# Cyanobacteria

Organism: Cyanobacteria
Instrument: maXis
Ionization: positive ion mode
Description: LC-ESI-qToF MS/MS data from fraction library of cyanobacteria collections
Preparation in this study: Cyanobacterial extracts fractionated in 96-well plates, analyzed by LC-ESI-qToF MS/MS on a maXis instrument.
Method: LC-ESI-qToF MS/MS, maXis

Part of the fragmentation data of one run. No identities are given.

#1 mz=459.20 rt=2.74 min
(97.64 6.69); (121.34 5.38); (132.93 8.00); (141.47 8.32); (162.97 8.00); (164.22 8.00); (168.98 8.00); (174.05 6.20); (184.00 6.52); (190.09 7.34); (212.40 8.15); (241.10 100.00); (242.11 23.33); (243.11 6.69); (243.13 7.18); (273.58 6.69); (274.95 10.11); (282.53 6.85); (295.05 7.18); (306.06 7.83); (321.49 7.01); (330.10 7.18); (333.01 7.67); (337.96 6.04); (342.14 5.71); (359.09 5.71); (373.21 6.20); (375.15 6.69); (379.09 7.18); (385.07 6.69); (398.08 7.50); (415.16 6.52); (423.18 5.87); (457.20 5.87); (459.13 4.73)

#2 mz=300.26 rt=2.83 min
(53.53 5.40); (91.04 5.62); (134.09 5.95); (140.15 11.80); (147.04 5.62); (151.11 6.40); (162.97 6.62); (171.03 5.29); (171.13 5.51); (173.09 9.26); (181.01 5.95); (185.14 5.51); (186.96 6.40); (193.24 5.84); (197.02 5.51); (201.16 5.95); (203.11 6.62); (205.11 6.17); (209.58 6.06); (221.14 5.51); (233.07 6.62); (241.10 7.28); (244.06 5.51); (244.21 6.62); (259.05 7.50); (259.56 5.40); (262.12 5.95); (262.18 5.84); (271.58 5.51); (281.97 6.51); (284.05 5.40); (298.11 5.51); (298.31 5.84); (300.21 5.51); (300.28 100.00); (300.60 5.73)

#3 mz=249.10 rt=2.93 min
(66.86 6.82); (107.08 5.82); (115.08 7.43); (116.11 6.45); (119.00 5.58); (129.09 7.81); (135.08 6.32); (135.13 6.69); (142.04 5.95); (143.00 5.95); (145.57 5.82); (147.11 5.95); (162.97 13.26); (163.06 7.93); (177.05 5.70); (177.15 5.82); (180.14 5.58); (181.05 6.45); (182.18 8.18); (184.99 5.95); (187.99 7.06); (188.07 5.82); (189.04 6.32); (191.11 5.70); (193.72 5.82); (207.08 6.32); (212.06 6.07); (215.08 7.06); (217.08 5.95); (224.08 5.70); (229.07 7.06); (230.60 6.57); (247.02 6.45); (247.13 16.11); (249.11 100.00); (249.14 16.60)

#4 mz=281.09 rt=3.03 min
(63.29 4.89); (107.05 3.49); (145.01 3.23); (145.10 3.76); (150.37 3.41); (150.98 4.89); (151.04 5.07); (161.06 3.32); (161.13 3.14); (163.11 4.10); (164.11 3.23); (184.00 3.84); (184.83 3.23); (185.14 3.49); (192.86 3.67); (197.08 4.54); (203.04 3.93); (205.13 5.59); (210.16 3.32); (219.14 3.93); (230.55 3.41); (242.23 4.98); (245.16 2.80); (259.10 3.06); (263.13 3.67); (265.18 5.15); (265.25 4.54); (269.08 6.63); (275.06 3.14); (279.16 2.88); (281.10 100.00); (281.13 24.45)

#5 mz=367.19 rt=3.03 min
(110.98 11.47); (138.52 11.69); (148.98 9.95); (149.71 11.25); (161.06 12.34); (178.14 9.95); (195.10 10.39); (207.10 13.64); (207.89 13.42); (209.23 10.61); (212.07 12.12); (214.31 9.52); (219.58 11.47); (223.15 10.82); (225.08 10.39); (225.11 11.90); (229.08 9.95); (231.11 12.34); (235.12 12.77); (252.01 10.39); (264.13 12.34); (264.99 13.21); (266.14 10.39); (269.12 9.95); (281.01 10.61); (281.14 10.39); (286.98 12.77); (291.16 9.74); (302.17 9.74); (319.15 15.80); (321.16 35.94); (322.21 11.69); (330.58 10.61); (365.20 63.18); (367.13 12.55); (367.21 100.00)

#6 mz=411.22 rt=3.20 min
(110.03 4.91); (125.10 6.06); (135.08 5.49); (149.06 5.60); (179.08 6.51); (199.07 5.94); (211.04 5.03); (213.12 6.17); (217.09 5.26); (222.20 5.14); (223.09 4.91); (249.14 6.97); (249.70 6.29); (257.01 5.60); (271.14 5.37); (276.13 5.83); (279.16 5.26); (293.11 5.94); (299.17 5.14); (301.02 4.91); (317.18 6.29); (331.14 5.71); (331.20 5.03); (336.30 6.06); (341.16 4.91); (345.09 5.94); (346.62 4.91); (365.19 43.77); (366.20 7.77); (376.23 5.60); (393.24 7.31); (396.16 5.83); (409.18 6.51); (409.22 11.20); (411.24 100.00); (411.30 5.03)

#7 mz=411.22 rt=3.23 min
(105.07 3.97); (107.29 4.44); (108.09 3.78); (117.07 3.78); (167.06 5.76); (180.13 3.87); (183.05 4.15); (193.12 3.78); (205.11 5.00); (209.94 4.06); (210.57 3.97); (213.08 3.87); (221.09 9.82); (221.11 4.25); (250.16 4.63); (254.01 4.25); (257.11 3.78); (291.51 6.52); (313.13 3.87); (330.62 4.91); (330.96 3.87); (346.15 4.06); (349.15 3.78); (349.20 3.78); (352.30 4.53); (359.22 3.97); (365.19 56.54); (366.19 6.80); (377.22 4.15); (384.30 3.87); (393.22 5.00); (394.59 5.57); (409.21 4.44); (409.26 4.15); (409.69 5.38); (411.24 100.00)

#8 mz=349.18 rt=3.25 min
(55.02 9.89); (68.02 9.38); (94.69 8.33); (129.07 8.16); (131.02 7.98); (177.07 7.81); (189.09 8.33); (190.85 9.03); (192.14 23.96); (193.67 9.55); (204.12 10.24); (206.09 7.98); (207.10 100.00); (208.11 32.30); (227.13 7.98); (246.09 8.51); (256.86 7.81); (259.16 8.51); (260.13 8.68); (262.16 35.77); (263.12 9.89); (263.16 13.72); (273.18 8.33); (281.16 8.51); (283.09 8.51); (289.16 9.55); (303.16 61.62); (303.68 8.33); (304.16 15.45); (307.14 8.51); (331.19 20.65); (332.20 8.68); (346.13 9.89); (347.18 63.18); (349.16 9.55); (349.20 39.58)

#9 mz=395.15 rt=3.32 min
(73.06 2.22); (74.63 2.39); (141.96 2.48); (152.56 2.35); (153.05 2.22); (182.04 2.35); (196.08 2.14); (205.08 2.56); (207.10 4.91); (208.23 2.43); (209.61 2.18); (211.06 3.90); (214.16 2.27); (217.09 2.14); (225.13 2.14); (261.15 3.61); (267.12 4.36); (269.09 2.64); (275.11 2.18); (282.10 2.22); (283.12 2.69); (301.23 2.73); (305.11 2.14); (305.15 2.18); (315.65 2.52); (323.14 2.18); (347.19 4.57); (348.15 2.90); (355.29 2.18); (365.21 2.39); (371.20 2.56); (381.17 3.48); (392.17 2.52); (393.23 10.87); (395.17 100.00); (395.24 5.66)

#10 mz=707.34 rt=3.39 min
(49.06 5.68); (66.49 5.46); (151.00 5.35); (152.09 5.68); (156.68 6.22); (161.66 6.55); (175.07 5.90); (185.05 7.75); (205.08 9.61); (207.10 32.10); (211.06 12.88); (229.07 9.50); (236.11 5.46); (251.09 6.77); (257.04 5.57); (259.09 7.86); (261.15 13.32); (274.98 6.22); (300.12 5.68); (301.14 6.88); (319.15 25.76); (320.15 6.11); (331.19 9.50); (333.20 5.57); (348.34 5.57); (355.04 7.64); (361.13 8.08); (363.15 12.23); (364.18 5.46); (365.19 100.00); (366.20 28.61); (381.16 7.75); (385.13 8.62); (554.77 6.22); (564.93 5.46); (573.38 6.44)

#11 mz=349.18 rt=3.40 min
(92.39 5.31); (113.10 4.89); (118.73 5.48); (149.05 8.18); (166.10 5.23); (187.07 8.69); (188.08 4.81); (191.10 8.26); (195.10 10.71); (203.10 5.57); (205.08 7.25); (207.10 37.70); (208.10 6.07); (222.12 8.69); (235.13 7.76); (244.14 7.17); (247.13 19.81); (259.13 6.49); (260.14 11.55); (262.15 12.48); (263.15 7.50); (273.14 7.08); (273.18 9.02); (301.14 12.90); (303.16 10.46); (305.17 7.00); (313.19 5.48); (317.21 6.58); (329.17 6.32); (331.19 7.25); (332.19 15.43); (333.20 11.47); (334.20 5.48); (347.18 44.09); (349.20 100.00); (349.28 5.14)

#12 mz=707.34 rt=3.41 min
(123.08 7.66); (154.00 8.10); (166.10 6.92); (187.07 7.66); (193.12 7.07); (196.04 7.81); (196.08 7.07); (199.06 6.92); (206.13 11.05); (207.06 7.95); (207.10 30.35); (210.75 8.10); (213.08 8.25); (216.07 6.77); (221.09 7.81); (221.76 7.81); (229.08 12.52); (236.97 9.87); (239.10 8.54); (247.13 10.60); (267.13 7.21); (296.12 9.87); (301.14 12.37); (319.15 28.42); (320.16 7.36); (320.18 7.36); (331.18 14.28); (365.19 100.00); (366.20 20.03); (367.21 10.75); (379.24 7.66); (381.16 12.23); (382.27 7.81); (407.28 7.51); (480.92 7.07); (550.09 7.51)

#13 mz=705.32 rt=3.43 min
(143.08 5.30); (157.06 4.45); (158.04 5.78); (164.09 6.06); (185.04 4.74); (191.11 4.54); (195.07 4.54); (206.13 9.56); (207.10 13.73); (208.09 4.93); (221.12 5.02); (226.96 5.97); (238.15 4.93); (251.26 5.11); (261.15 7.01); (267.51 5.02); (278.16 5.21); (279.12 7.10); (281.10 5.02); (291.16 4.54); (301.14 9.19); (305.11 7.39); (317.98 4.54); (319.16 10.99); (320.15 5.68); (325.13 6.16); (331.19 11.18); (345.14 5.87); (347.17 6.82); (349.20 4.83); (362.15 5.78); (363.14 5.02); (365.19 100.00); (366.20 18.75); (435.13 5.30); (609.97 4.64)

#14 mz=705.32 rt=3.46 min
(93.07 6.09); (119.05 5.86); (122.10 5.52); (193.05 5.98); (195.07 5.30); (195.10 5.75); (196.13 5.75); (199.06 5.41); (199.16 5.86); (205.12 5.75); (206.13 6.20); (207.10 10.26); (226.97 5.86); (240.12 6.65); (241.07 5.64); (247.13 11.27); (266.08 6.09); (279.11 8.57); (280.13 6.65); (280.18 6.09); (293.11 5.86); (301.10 5.18); (319.15 17.92); (331.18 11.83); (333.19 5.52); (345.98 5.30); (347.18 14.09); (365.19 100.00); (366.19 23.34); (371.16 5.07); (390.27 5.30); (399.18 5.07); (423.24 5.75); (440.22 6.09); (627.06 5.18); (660.27 5.41)

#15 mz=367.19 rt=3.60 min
(173.06 7.73); (177.13 8.29); (179.11 8.29); (195.10 20.03); (205.08 10.08); (206.09 12.71); (206.13 14.78); (207.10 100.00); (208.10 22.66); (209.11 18.51); (221.12 40.89); (222.12 11.46); (227.91 8.70); (241.10 16.58); (247.13 46.56); (248.13 17.13); (251.13 10.63); (261.12 10.08); (261.15 30.10); (262.15 11.33); (263.16 13.12); (273.14 12.15); (279.12 24.72); (288.63 8.42); (301.14 11.88); (317.21 8.42); (319.16 11.60); (319.21 8.56); (320.15 10.08); (331.19 29.69); (332.19 10.36); (333.20 48.19); (334.21 10.22); (365.19 21.41); (367.21 71.14); (367.29 10.63)

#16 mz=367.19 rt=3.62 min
(97.90 6.99); (119.29 7.10); (135.09 6.12); (152.08 7.98); (163.16 7.43); (165.05 14.87); (195.10 7.10); (195.93 6.77); (196.14 6.34); (205.09 8.09); (205.12 13.33); (206.13 8.64); (207.10 77.05); (208.10 12.02); (220.10 6.88); (221.12 24.91); (241.11 7.10); (247.13 15.84); (251.13 13.00); (261.11 9.40); (262.15 8.20); (264.14 6.45); (273.14 7.21); (279.12 24.38); (280.13 9.40); (291.20 9.40); (301.14 7.65); (317.21 7.65); (318.22 6.45); (319.15 13.00); (331.19 17.16); (333.21 23.72); (334.21 10.82); (365.16 9.29); (367.14 12.46); (367.21 100.00)

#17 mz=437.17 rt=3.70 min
(138.06 3.81); (147.07 2.64); (161.98 3.15); (185.06 2.86); (195.10 3.15); (218.03 3.37); (229.08 3.30); (236.16 3.96); (237.15 3.96); (251.14 3.74); (255.09 3.00); (256.06 3.22); (295.11 4.03); (297.57 3.66); (298.34 4.25); (301.21 2.78); (310.09 3.37); (312.14 4.98); (312.63 2.93); (333.11 2.78); (349.19 2.71); (357.13 2.93); (357.19 2.86); (358.91 3.30); (370.20 2.71); (373.17 2.71); (389.20 4.54); (394.88 4.17); (412.88 3.15); (421.51 2.78); (423.02 5.05); (423.11 3.00); (434.28 3.66); (434.80 2.86); (435.30 3.81); (437.19 100.00)

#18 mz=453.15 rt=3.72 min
(125.47 3.92); (151.04 3.29); (158.96 4.23); (173.69 4.23); (205.00 4.70); (207.14 4.00); (208.95 3.45); (211.06 3.53); (224.36 4.54); (229.06 3.76); (229.09 4.70); (243.10 4.15); (245.04 3.76); (247.13 3.29); (251.21 4.47); (261.17 4.15); (265.00 3.92); (285.27 3.53); (294.22 4.31); (296.77 3.92); (297.87 3.45); (338.18 3.60); (342.16 4.62); (346.61 4.62); (353.92 4.00); (367.21 6.66); (369.22 3.45); (373.03 3.53); (389.22 3.60); (409.08 3.45); (414.16 4.00); (420.22 3.92); (425.09 3.60); (451.11 6.59); (453.11 3.53); (453.17 100.00)

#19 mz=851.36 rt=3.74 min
(47.81 6.18); (142.94 6.82); (197.12 6.50); (223.13 10.94); (325.21 8.40); (340.64 8.08); (342.26 6.82); (420.02 6.82); (437.19 100.00); (438.20 36.45); (439.19 12.84); (439.29 8.72); (440.21 6.02); (440.27 5.86); (455.13 7.13); (459.20 6.02); (471.32 5.86); (493.17 6.82); (529.22 6.02); (531.10 6.97); (584.10 7.45); (594.88 6.18); (598.16 7.13); (623.12 6.66); (626.24 7.13); (655.03 8.08); (662.37 5.86); (672.86 6.50); (672.96 6.50); (711.82 7.76); (716.16 8.08); (780.18 5.86); (782.53 6.34); (789.00 7.29); (849.61 5.86); (851.14 6.82)

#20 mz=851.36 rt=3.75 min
(90.98 4.17); (125.11 3.47); (163.00 3.16); (235.13 4.94); (250.11 3.09); (331.76 4.86); (351.13 3.24); (416.72 3.16); (437.19 100.00); (438.20 33.40); (439.20 12.27); (451.10 3.47); (541.84 3.01); (566.91 3.47); (590.52 3.24); (614.80 3.55); (618.81 2.93); (676.79 3.16); (701.07 3.09); (708.84 3.32); (716.52 3.09); (719.06 2.93); (721.93 4.47); (723.34 3.39); (741.46 3.16); (744.98 3.78); (753.48 3.24); (753.85 3.86); (755.91 4.09); (757.25 3.63); (761.96 3.01); (770.98 4.86); (784.99 3.63); (807.84 3.09); (807.97 3.24); (851.38 3.09)

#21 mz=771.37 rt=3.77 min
(155.11 5.59); (164.08 6.41); (201.05 6.27); (220.95 4.78); (296.02 5.73); (319.00 5.05); (337.94 6.14); (357.16 5.73); (411.22 5.05); (420.02 4.78); (433.03 5.46); (437.19 100.00); (438.20 25.10); (439.20 11.46); (441.64 5.46); (451.96 5.59); (453.16 4.78); (485.15 5.73); (498.88 5.46); (533.95 6.14); (535.20 4.78); (542.00 6.27); (557.11 6.82); (569.20 4.91); (573.15 4.78); (591.90 5.32); (619.66 8.32); (658.08 7.09); (669.21 5.32); (693.38 4.78); (752.54 6.55)

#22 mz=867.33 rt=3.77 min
(104.29 1.49); (207.65 1.53); (211.62 1.64); (274.62 1.64); (303.50 1.68); (335.35 1.80); (346.51 1.76); (374.06 1.53); (385.14 2.27); (387.71 2.15); (393.22 1.61); (402.04 1.57); (430.85 1.68); (437.19 5.44); (438.20 2.11); (453.17 100.00); (453.76 1.68); (454.17 18.40); (455.17 17.10); (456.13 1.80); (456.17 5.83); (457.18 1.84); (484.17 1.61); (546.03 1.72); (618.21 1.80); (623.28 1.88); (641.48 2.11); (714.65 1.61); (714.95 1.64); (780.74 1.57); (785.84 2.11); (795.56 1.53); (802.54 1.72); (808.94 1.68); (819.11 1.57); (855.85 1.53)

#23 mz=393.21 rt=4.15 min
(127.02 6.38); (149.02 11.29); (186.91 6.38); (194.13 9.33); (195.12 7.73); (207.09 9.20); (207.14 9.33); (207.99 7.36); (224.99 8.34); (234.15 6.87); (235.13 30.42); (236.13 8.10); (239.09 6.99); (249.15 55.08); (250.15 8.96); (263.17 8.34); (276.43 7.24); (279.15 8.10); (295.15 7.60); (305.13 7.24); (307.15 14.48); (309.17 19.63); (310.11 7.12); (323.18 34.35); (324.18 7.73); (329.21 6.63); (347.18 40.75); (348.18 8.83); (357.10 6.75); (357.48 6.50); (359.22 11.78); (360.23 9.81); (361.16 9.20); (363.23 6.75); (376.21 11.04); (393.22 100.00)

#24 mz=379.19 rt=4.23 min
(45.27 5.06); (70.10 4.58); (121.47 4.96); (163.11 4.87); (165.97 4.49); (167.10 4.58); (180.11 4.87); (181.12 4.68); (204.96 4.58); (205.08 11.74); (208.10 5.63); (219.13 4.68); (221.12 100.00); (222.12 16.13); (223.12 5.34); (235.13 6.11); (237.11 5.34); (249.14 4.49); (250.00 5.06); (250.16 5.25); (275.16 19.56); (279.70 4.58); (280.16 4.96); (291.16 4.87); (321.67 4.49); (323.23 4.58); (328.93 4.87); (333.17 7.25); (334.17 5.34); (344.11 4.68); (356.06 4.58); (357.22 5.25); (377.19 8.20); (377.23 16.60); (379.21 19.18); (379.28 5.34)

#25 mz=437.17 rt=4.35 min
(134.07 8.85); (162.01 10.26); (189.12 8.45); (210.00 9.45); (219.51 8.85); (227.15 8.85); (232.99 8.45); (264.09 9.45); (268.16 8.85); (275.11 9.86); (277.01 8.45); (277.18 9.66); (300.92 8.65); (311.16 8.85); (324.19 9.86); (325.08 8.85); (331.57 9.25); (341.02 9.25); (346.06 9.25); (351.21 10.46); (355.02 8.65); (363.18 9.05); (367.12 8.25); (369.20 8.85); (383.65 10.66); (388.21 9.05); (395.16 11.27); (408.13 9.66); (428.29 9.45); (435.18 9.66); (435.31 11.07); (436.93 9.45); (437.10 8.65); (437.13 9.25); (437.19 100.00); (437.24 8.85)

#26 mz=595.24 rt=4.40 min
(130.00 8.35); (139.10 8.70); (183.08 8.53); (192.00 7.10); (199.13 7.10); (226.95 6.40); (234.01 8.17); (251.11 7.28); (264.15 7.81); (276.93 6.75); (277.17 6.93); (292.89 8.35); (320.88 6.40); (321.17 7.64); (327.20 6.40); (332.22 6.22); (345.21 10.66); (366.20 8.35); (372.99 6.40); (414.27 6.57); (421.86 10.30); (423.20 6.40); (443.28 7.28); (455.20 7.81); (460.17 6.57); (475.90 6.93); (477.18 6.40); (501.48 8.70); (527.78 7.81); (528.03 6.40); (558.50 7.10); (592.90 8.53); (593.27 11.01); (595.15 7.46); (595.27 100.00); (595.33 7.10)

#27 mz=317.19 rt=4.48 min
(137.13 2.70); (162.98 2.82); (178.65 2.76); (179.82 2.41); (180.98 2.76); (196.10 3.23); (205.08 3.05); (207.10 3.11); (207.22 2.35); (213.09 3.00); (229.12 2.82); (229.99 2.64); (230.22 2.94); (230.91 3.52); (240.62 3.05); (240.99 7.22); (246.15 2.88); (250.06 2.76); (262.58 2.82); (263.99 2.58); (269.19 2.88); (271.11 2.41); (274.17 2.47); (275.19 2.94); (277.22 4.46); (296.15 3.11); (297.24 2.53); (298.29 2.94); (299.20 14.33); (299.25 2.47); (300.20 4.40); (301.21 2.47); (315.22 14.56); (317.10 3.05); (317.17 2.58); (317.21 100.00)

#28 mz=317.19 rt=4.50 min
(100.64 5.63); (113.07 6.15); (119.09 5.50); (123.12 5.36); (134.98 6.15); (144.78 8.37); (150.09 6.28); (155.08 5.50); (173.13 5.76); (178.07 6.81); (180.99 5.76); (188.93 6.15); (197.98 7.86); (213.99 5.89); (215.05 5.89); (228.93 6.41); (236.87 6.68); (240.99 10.73); (259.20 5.63); (266.55 7.59); (268.08 7.20); (270.91 6.02); (273.19 9.69); (275.97 6.28); (282.92 7.86); (297.15 5.63); (298.18 5.76); (299.20 17.80); (300.20 5.89); (313.39 5.36); (314.21 5.76); (315.19 8.51); (315.23 27.61); (315.29 5.36); (317.07 7.07); (317.21 100.00)

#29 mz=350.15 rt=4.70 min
(49.19 9.04); (113.71 7.46); (130.02 7.27); (143.11 7.46); (158.93 7.27); (161.10 11.00); (162.14 10.02); (167.07 9.23); (211.09 7.27); (218.91 8.25); (220.11 7.27); (230.89 11.59); (231.58 8.45); (235.07 9.23); (237.17 8.06); (243.11 8.64); (251.13 8.64); (271.22 7.46); (272.06 9.04); (274.98 7.86); (278.95 7.66); (284.14 8.25); (286.91 8.45); (288.92 7.86); (288.95 10.61); (300.92 13.76); (303.18 7.46); (304.96 8.06); (314.21 8.84); (315.18 8.25); (331.13 8.25); (331.23 7.86); (333.17 8.64); (347.18 10.02); (348.22 7.86); (350.17 100.00)

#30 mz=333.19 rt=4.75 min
(57.62 12.45); (57.70 12.00); (81.34 11.78); (97.03 10.22); (123.13 9.33); (133.10 11.55); (148.12 9.78); (153.13 9.33); (157.57 11.33); (180.98 10.00); (188.08 9.56); (198.12 10.44); (204.45 10.00); (205.12 9.56); (207.10 10.67); (214.92 9.56); (216.12 9.33); (216.95 13.11); (222.35 11.11); (245.15 12.00); (246.16 100.00); (247.16 24.44); (256.17 11.11); (257.97 11.33); (261.15 10.00); (268.01 10.22); (289.19 11.11); (292.93 11.55); (295.16 9.78); (301.15 13.33); (310.95 9.56); (313.17 9.78); (331.19 9.78); (331.24 19.78); (333.20 54.44); (333.24 15.78)

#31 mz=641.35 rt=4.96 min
(133.06 5.55); (145.55 3.12); (149.16 2.67); (169.08 2.32); (195.10 6.40); (206.13 4.59); (207.10 20.46); (208.11 2.32); (227.14 4.33); (229.08 6.00); (235.11 2.52); (235.13 3.23); (247.13 4.03); (275.09 2.47); (286.16 4.59); (287.16 9.48); (288.17 6.60); (304.17 2.32); (313.93 2.32); (315.19 17.04); (316.20 4.13); (322.27 2.32); (331.18 7.46); (333.20 100.00); (334.21 25.10); (335.20 3.12); (336.14 2.72); (337.18 4.08); (349.17 9.33); (350.18 4.53); (361.14 3.33); (362.14 2.72); (367.18 3.43); (368.18 3.58); (388.19 2.37); (641.37 3.48)

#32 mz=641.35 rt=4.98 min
(56.01 3.41); (62.15 3.55); (120.10 4.19); (133.10 3.98); (189.96 3.55); (200.71 3.98); (206.13 8.17); (207.10 24.57); (207.13 5.11); (211.07 5.61); (229.08 3.62); (236.77 4.47); (241.07 3.41); (246.13 4.05); (246.16 4.33); (247.13 12.71); (259.18 4.97); (271.12 3.76); (277.08 3.48); (287.16 12.50); (288.16 3.62); (315.19 21.02); (316.20 4.26); (317.16 4.12); (331.18 9.59); (333.20 100.00); (334.21 29.83); (335.21 7.10); (337.17 7.32); (349.17 7.53); (355.18 9.23); (356.19 3.91); (419.04 3.48); (425.76 4.76); (445.15 3.69); (641.37 4.26)

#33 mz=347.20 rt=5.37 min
(52.74 6.22); (122.06 6.38); (123.04 8.07); (130.17 7.56); (157.10 8.07); (175.07 8.07); (200.08 8.40); (219.10 6.22); (228.62 7.56); (235.13 7.40); (241.12 10.93); (254.08 6.72); (267.13 9.24); (268.08 8.40); (269.22 9.08); (272.28 6.72); (279.58 6.56); (281.11 6.05); (285.19 7.40); (289.15 6.72); (302.41 7.06); (307.16 8.07); (307.26 6.89); (310.33 8.57); (313.97 7.73); (315.61 8.40); (321.19 6.22); (328.19 7.23); (331.17 6.38); (335.19 8.07); (343.18 6.22); (345.20 8.74); (345.24 10.59); (347.02 6.38); (347.18 18.15); (347.22 100.00)

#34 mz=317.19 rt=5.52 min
(80.71 4.48); (84.17 5.29); (125.09 3.67); (139.11 5.50); (186.01 3.77); (189.94 4.48); (205.17 4.07); (205.72 3.67); (207.14 4.07); (211.07 4.07); (214.92 6.01); (218.13 3.87); (241.11 4.38); (245.29 3.67); (254.05 4.48); (258.98 4.07); (263.19 4.38); (271.12 4.79); (271.22 3.87); (273.86 6.01); (278.96 4.58); (281.10 4.99); (292.91 5.60); (293.90 5.09); (300.05 5.40); (308.20 4.99); (311.40 4.07); (312.68 5.40); (315.10 4.38); (315.15 4.68); (315.19 9.47); (315.22 27.20); (317.13 4.68); (317.21 100.00); (317.42 3.67)

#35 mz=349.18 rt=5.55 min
(121.00 6.74); (138.06 6.74); (147.00 7.29); (175.56 6.92); (187.14 7.10); (188.10 7.83); (197.09 9.47); (215.03 8.92); (218.15 6.74); (220.93 6.92); (222.17 7.10); (227.06 10.02); (246.12 7.47); (247.91 8.01); (252.89 8.38); (253.12 9.29); (263.13 8.20); (268.04 7.83); (268.17 9.11); (268.99 6.92); (270.11 8.20); (272.32 7.29); (276.95 7.10); (281.14 7.47); (284.13 7.47); (291.94 6.74); (303.15 8.74); (306.89 9.29); (309.08 7.29); (320.87 7.83); (333.24 7.10); (338.05 10.02); (347.19 12.38); (347.22 40.62); (349.15 8.01); (349.20 100.00)

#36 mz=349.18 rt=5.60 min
(121.06 6.26); (148.12 7.67); (158.96 6.88); (159.12 7.82); (163.14 5.95); (178.15 7.04); (189.11 6.26); (196.03 6.88); (197.06 6.57); (197.97 6.73); (205.05 7.20); (209.99 6.10); (214.92 6.26); (225.22 5.95); (235.70 6.57); (237.10 9.08); (241.12 7.35); (249.89 6.10); (256.97 7.04); (267.16 5.79); (268.96 7.67); (272.29 7.04); (282.89 5.95); (285.19 6.26); (300.19 10.49); (307.05 6.57); (308.00 5.79); (309.15 6.26); (313.19 8.76); (324.36 8.45); (336.88 8.76); (343.17 7.51); (347.18 8.45); (347.22 20.19); (349.08 7.20); (349.20 100.00)

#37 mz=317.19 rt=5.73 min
(63.00 3.81); (108.09 3.19); (127.07 3.35); (129.07 3.19); (135.08 4.59); (136.11 3.89); (141.09 6.77); (158.11 5.14); (162.98 3.27); (165.40 3.89); (167.11 3.42); (184.63 3.58); (187.14 3.50); (191.39 3.50); (194.14 4.05); (204.11 4.82); (234.17 3.97); (234.21 3.42); (252.26 3.58); (257.15 3.42); (257.25 3.27); (258.58 4.36); (269.13 3.42); (269.26 3.35); (277.21 7.01); (281.18 3.27); (285.71 3.35); (289.17 3.19); (296.81 3.74); (299.25 3.11); (300.17 3.19); (301.21 3.58); (315.17 3.50); (315.23 10.35); (315.30 3.89); (317.21 100.00)

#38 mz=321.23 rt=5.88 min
(66.59 4.65); (78.00 4.87); (96.34 4.22); (147.12 4.33); (151.11 5.84); (155.04 4.44); (159.12 4.33); (166.11 4.76); (177.08 4.76); (178.08 6.17); (182.08 5.30); (187.15 4.98); (196.52 4.87); (199.10 4.22); (204.16 5.74); (226.11 5.95); (230.01 5.19); (232.11 4.22); (238.99 4.65); (239.13 5.19); (258.14 4.87); (263.24 5.09); (268.09 6.38); (277.22 4.76); (282.13 4.54); (283.07 4.98); (285.18 4.54); (303.15 4.76); (303.23 6.82); (307.14 4.44); (313.41 5.52); (319.16 5.74); (319.19 6.71); (319.22 13.75); (321.16 5.19); (321.24 100.00)

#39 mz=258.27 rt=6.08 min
(77.55 3.02); (90.47 4.24); (105.94 2.86); (119.75 3.51); (121.97 3.10); (124.91 2.94); (135.12 4.24); (142.52 2.86); (145.91 4.57); (157.07 4.08); (160.99 3.51); (161.13 3.51); (162.54 3.67); (167.01 4.16); (174.95 3.10); (177.00 3.59); (179.97 4.24); (180.98 4.08); (185.07 2.94); (185.61 3.67); (190.18 3.27); (208.12 3.59); (214.94 3.10); (215.10 3.84); (216.99 2.86); (223.61 4.16); (231.08 3.59); (232.33 4.33); (240.27 3.84); (241.07 3.67); (243.06 4.49); (256.27 9.72); (256.30 24.24); (258.22 3.59); (258.28 100.00); (258.34 3.27)

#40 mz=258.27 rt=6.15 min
(46.93 2.96); (51.54 2.96); (52.49 3.44); (70.37 3.23); (72.62 2.48); (84.29 2.96); (90.36 3.85); (107.91 2.75); (111.12 2.89); (122.99 3.03); (123.12 4.89); (125.13 3.37); (133.05 3.03); (135.05 2.55); (140.73 2.55); (141.16 3.03); (147.07 2.48); (148.12 5.37); (155.18 3.23); (170.75 3.44); (179.06 2.62); (188.98 5.71); (189.16 3.10); (219.12 3.10); (224.20 3.10); (229.09 3.16); (233.06 3.30); (238.62 3.10); (239.10 4.96); (239.13 2.68); (240.27 2.75); (245.12 3.78); (255.97 2.68); (256.27 9.84); (256.30 24.63); (258.28 100.00)
